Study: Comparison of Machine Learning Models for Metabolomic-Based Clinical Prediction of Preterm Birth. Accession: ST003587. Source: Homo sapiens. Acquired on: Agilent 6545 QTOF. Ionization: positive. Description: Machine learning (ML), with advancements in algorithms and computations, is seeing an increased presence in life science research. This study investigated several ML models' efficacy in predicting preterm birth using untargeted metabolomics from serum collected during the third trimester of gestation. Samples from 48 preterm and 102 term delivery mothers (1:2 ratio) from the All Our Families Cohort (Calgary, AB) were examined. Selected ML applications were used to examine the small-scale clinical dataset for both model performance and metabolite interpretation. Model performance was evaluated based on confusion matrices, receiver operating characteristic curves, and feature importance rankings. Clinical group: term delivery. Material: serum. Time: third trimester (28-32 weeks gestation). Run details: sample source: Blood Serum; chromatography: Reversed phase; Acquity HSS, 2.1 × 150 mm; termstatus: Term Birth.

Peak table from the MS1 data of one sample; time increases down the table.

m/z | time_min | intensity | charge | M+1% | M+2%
168.063 | 1.87 | 1.1e3 | - | - | -
188.061 | 1.88 | 1.7e3 | - | - | -
202.107 | 1.88 | 9.0e2 | - | - | -
130.966 | 1.88 | 3.8e2 | - | - | -
157.047 | 1.88 | 1.4e3 | - | - | -
245.099 | 1.88 | 9.8e2 | - | - | -
203.052 | 1.88 | 4.3e2 | - | - | -
137.998 | 1.89 | 1.9e3 | - | - | -
224.089 | 1.89 | 4.1e2 | - | - | -
184.094 | 1.90 | 6.4e2 | - | - | -
184.058 | 1.91 | 1.3e3 | - | - | -
200.128 | 1.91 | 3.9e2 | - | - | -
149.037 | 1.92 | 5.5e2 | - | - | -
239.077 | 1.92 | 8.1e2 | - | - | -
213.092 | 1.93 | 3.9e2 | - | - | -
273.094 | 1.93 | 8.2e2 | - | - | -
90.091 | 1.94 | 9.7e2 | - | - | -
181.058 | 1.94 | 7.7e2 | - | - | -
186.082 | 1.94 | 6.2e2 | - | - | -
242.010 | 1.94 | 4.3e2 | - | - | -
151.036 | 1.94 | 4.2e2 | - | - | -
172.133 | 1.94 | 2.3e3 | - | - | -
159.076 | 1.94 | 4.4e2 | - | - | -
166.018 | 1.94 | 4.2e2 | - | - | -
139.006 | 1.94 | 3.9e2 | - | - | -
204.123 | 1.95 | 9.3e2 | - | - | -
245.063 | 1.95 | 7.8e2 | - | - | -
182.078 | 1.95 | 7.6e2 | - | - | -
166.039 | 1.95 | 4.5e2 | - | - | -
217.037 | 1.95 | 4.4e2 | - | - | -
124.991 | 1.96 | 1.1e3 | - | - | -
231.017 | 1.96 | 9.2e2 | - | - | -
93.009 | 1.96 | 6.7e2 | - | - | -
303.104 | 1.96 | 6.3e2 | - | - | -
277.058 | 1.96 | 5.9e2 | - | - | -
185.012 | 1.96 | 4.3e2 | - | - | -
189.013 | 1.96 | 2.7e3 | - | - | -
139.034 | 1.96 | 1.7e3 | - | - | -
253.117 | 1.96 | 9.3e2 | - | - | -
147.003 | 1.97 | 2.4e3 | - | - | -
113.523 | 1.97 | 2.4e3 | - | - | -
100.076 | 1.97 | 1.1e3 | - | - | -
178.010 | 1.97 | 3.8e2 | - | - | -
242.063 | 1.97 | 5.9e2 | - | - | -
211.093 | 1.97 | 4.1e2 | - | - | -
154.047 | 1.98 | 2.1e3 | - | - | -
275.109 | 1.98 | 1.3e3 | - | - | -
183.063 | 1.99 | 1.1e3 | - | - | -
190.143 | 2.00 | 5.8e2 | - | - | -
195.062 | 2.00 | 3.9e2 | - | - | -
201.073 | 2.01 | 1.1e3 | - | - | -
122.096 | 2.02 | 7.2e2 | - | - | -
262.128 | 2.02 | 6.4e2 | - | - | -
67.996 | 2.03 | 3.8e2 | - | - | -
289.125 | 2.04 | 1.3e3 | - | - | -
83.085 | 2.04 | 4.9e2 | - | - | -
184.003 | 2.04 | 3.8e2 | - | - | -
234.133 | 2.05 | 8.9e2 | - | - | -
159.065 | 2.06 | 9.2e2 | - | - | -
106.004 | 2.06 | 5.2e2 | - | - | -
181.047 | 2.06 | 3.8e2 | - | - | -
180.063 | 2.07 | 4.1e2 | - | - | -
91.504 | 2.08 | 5.3e2 | - | - | -
88.075 | 2.08 | 4.7e2 | - | - | -
90.976 | 2.09 | 5.5e2 | - | - | -
242.100 | 2.10 | 4.1e2 | - | - | -
215.089 | 2.11 | 1.1e3 | - | - | -
198.074 | 2.11 | 6.5e2 | - | - | -
162.091 | 2.13 | 6.4e2 | - | - | -
115.961 | 2.13 | 3.9e2 | - | - | -
187.094 | 2.13 | 6.8e2 | - | - | -
158.002 | 2.14 | 1.6e3 | - | - | -
197.078 | 2.14 | 4.8e2 | - | - | -
156.026 | 2.14 | 5.6e2 | - | - | -
227.052 | 2.15 | 1.5e3 | - | - | -
210.112 | 2.15 | 7.5e2 | - | - | -
167.056 | 2.15 | 4.0e2 | - | - | -
84.959 | 2.16 | 2.6e3 | - | - | -
191.079 | 2.16 | 1.2e3 | - | - | -
156.063 | 2.16 | 5.2e2 | - | - | -
168.063 | 2.17 | 2.4e3 | - | - | -
163.034 | 2.17 | 5.6e2 | - | - | -
101.060 | 2.18 | 9.6e2 | - | - | -
104.008 | 2.18 | 8.7e2 | - | - | -
210.074 | 2.18 | 5.9e2 | - | - | -
166.047 | 2.18 | 4.8e2 | - | - | -
267.133 | 2.18 | 3.9e2 | - | - | -
160.957 | 2.18 | 4.2e2 | - | - | -
186.074 | 2.19 | 5.7e2 | - | - | -
259.078 | 2.19 | 1.7e3 | - | - | -
196.028 | 2.20 | 5.7e2 | - | - | -
212.000 | 2.21 | 8.6e2 | - | - | -
299.047 | 2.22 | 7.6e2 | - | - | -
182.078 | 2.22 | 3.9e2 | - | - | -
99.044 | 2.22 | 2.4e3 | - | - | -
124.028 | 2.22 | 1.9e3 | - | - | -
98.518 | 2.22 | 1.8e3 | - | - | -
247.048 | 2.22 | 1.7e3 | - | - | -
240.084 | 2.22 | 1.2e3 | - | - | -
277.065 | 2.23 | 7.6e2 | - | - | -
136.028 | 2.23 | 7.1e2 | - | - | -
471.229 | 2.23 | 4.4e2 | - | - | -
139.036 | 2.23 | 2.1e3 | - | - | -
201.007 | 2.23 | 4.4e2 | - | - | -
204.123 | 2.24 | 7.2e2 | - | - | -
137.019 | 2.24 | 4.0e2 | - | - | -
247.128 | 2.25 | 4.4e2 | - | - | -
98.059 | 2.25 | 4.0e2 | - | - | -
173.041 | 2.26 | 4.2e2 | - | - | -
193.045 | 2.26 | 4.8e2 | - | - | -
180.063 | 2.29 | 8.0e2 | - | - | -
158.081 | 2.29 | 5.8e2 | - | - | -
334.172 | 2.29 | 4.2e2 | - | - | -
246.102 | 2.31 | 5.4e2 | - | - | -
61.007 | 2.31 | 1.5e3 | - | - | -
94.504 | 2.33 | 4.5e2 | - | - | -
237.112 | 2.33 | 4.0e2 | - | - | -
152.069 | 2.34 | 1.0e3 | - | - | -
242.099 | 2.34 | 8.9e2 | - | - | -
156.063 | 2.34 | 9.5e2 | - | - | -
227.052 | 2.34 | 4.4e2 | - | - | -
228.084 | 2.35 | 8.4e2 | - | - | -
305.084 | 2.35 | 5.6e2 | - | - | -
188.118 | 2.35 | 4.0e2 | - | - | -
130.086 | 2.36 | 2.2e3 | - | - | -
149.020 | 2.36 | 1.3e3 | - | - | -
127.039 | 2.36 | 3.9e2 | - | - | -
155.068 | 2.36 | 4.5e2 | - | - | -
88.509 | 2.38 | 5.0e2 | - | - | -
194.117 | 2.39 | 4.1e2 | - | - | -
211.094 | 2.40 | 5.7e2 | - | - | -
197.078 | 2.40 | 4.1e2 | - | - | -
282.119 | 2.40 | 3.9e2 | - | - | -
90.008 | 2.41 | 7.6e2 | - | - | -
229.104 | 2.43 | 5.9e2 | - | - | -
132.101 | 2.44 | 3.9e2 | - | - | -
209.092 | 2.45 | 2.1e3 | - | - | -
202.143 | 2.45 | 9.2e2 | - | - | -
163.034 | 2.45 | 1.6e3 | - | - | -
111.091 | 2.45 | 1.0e3 | - | - | -
164.920 | 2.46 | 7.2e2 | - | - | -
136.075 | 2.46 | 5.1e2 | - | - | -
192.065 | 2.46 | 4.4e2 | - | - | -
126.055 | 2.47 | 7.1e2 | - | - | -
169.047 | 2.47 | 2.6e3 | - | - | -
234.133 | 2.47 | 1.7e3 | - | - | -
181.058 | 2.47 | 5.3e2 | - | - | -
141.052 | 2.47 | 5.2e2 | - | - | -
228.969 | 2.48 | 4.2e2 | - | - | -
225.123 | 2.49 | 9.9e2 | - | - | -
142.938 | 2.49 | 6.0e2 | - | - | -
257.098 | 2.49 | 4.1e2 | - | - | -
150.052 | 2.50 | 3.9e2 | - | - | -
172.096 | 2.51 | 4.0e2 | - | - | -
215.052 | 2.52 | 1.4e3 | - | - | -
306.150 | 2.52 | 5.5e2 | - | - | -
131.049 | 2.52 | 2.7e3 | - | - | -
328.138 | 2.52 | 6.2e2 | - | - | -
212.089 | 2.52 | 4.0e2 | - | - | -
167.067 | 2.53 | 1.2e3 | - | - | -
93.070 | 2.53 | 6.7e2 | - | - | -
267.027 | 2.53 | 3.8e2 | - | - | -
107.049 | 2.54 | 2.7e3 | - | - | -
149.059 | 2.54 | 2.2e3 | - | - | -
91.054 | 2.54 | 1.2e3 | - | - | -
210.050 | 2.54 | 1.1e3 | - | - | -
323.156 | 2.54 | 1.1e3 | - | - | -
175.107 | 2.54 | 7.8e2 | - | - | -
105.069 | 2.54 | 6.1e2 | - | - | -
243.083 | 2.54 | 2.1e3 | - | - | -
188.068 | 2.54 | 1.5e3 | - | - | -
77.039 | 2.54 | 1.1e3 | - | - | -
102.046 | 2.54 | 5.8e2 | - | - | -
250.038 | 2.54 | 5.4e2 | - | - | -
119.072 | 2.54 | 3.8e2 | - | - | -
118.065 | 2.55 | 3.8e2 | - | - | -
177.948 | 2.57 | 5.4e2 | - | - | -
273.094 | 2.57 | 4.7e2 | - | - | -
185.078 | 2.58 | 2.7e3 | - | - | -
98.059 | 2.58 | 4.0e2 | - | - | -
206.033 | 2.59 | 4.5e2 | - | - | -
92.536 | 2.60 | 1.4e3 | - | - | -
229.068 | 2.60 | 1.2e3 | - | - | -
87.080 | 2.60 | 8.7e2 | - | - | -
113.060 | 2.60 | 4.7e2 | - | - | -
189.043 | 2.60 | 2.1e3 | - | - | -
118.046 | 2.60 | 7.7e2 | - | - | -
193.044 | 2.60 | 3.8e2 | - | - | -
222.127 | 2.61 | 6.8e2 | - | - | -
159.065 | 2.63 | 8.8e2 | - | - | -
211.058 | 2.64 | 9.0e2 | - | - | -
261.059 | 2.64 | 4.3e2 | - | - | -
221.039 | 2.65 | 4.0e2 | - | - | -
173.080 | 2.65 | 1.4e3 | - | - | -
187.057 | 2.65 | 7.9e2 | - | - | -
204.123 | 2.69 | 7.2e2 | - | - | -
303.104 | 2.70 | 5.2e2 | - | - | -
285.177 | 2.70 | 8.6e2 | - | - | -
216.054 | 2.70 | 4.2e2 | - | - | -
323.156 | 2.70 | 3.8e2 | - | - | -
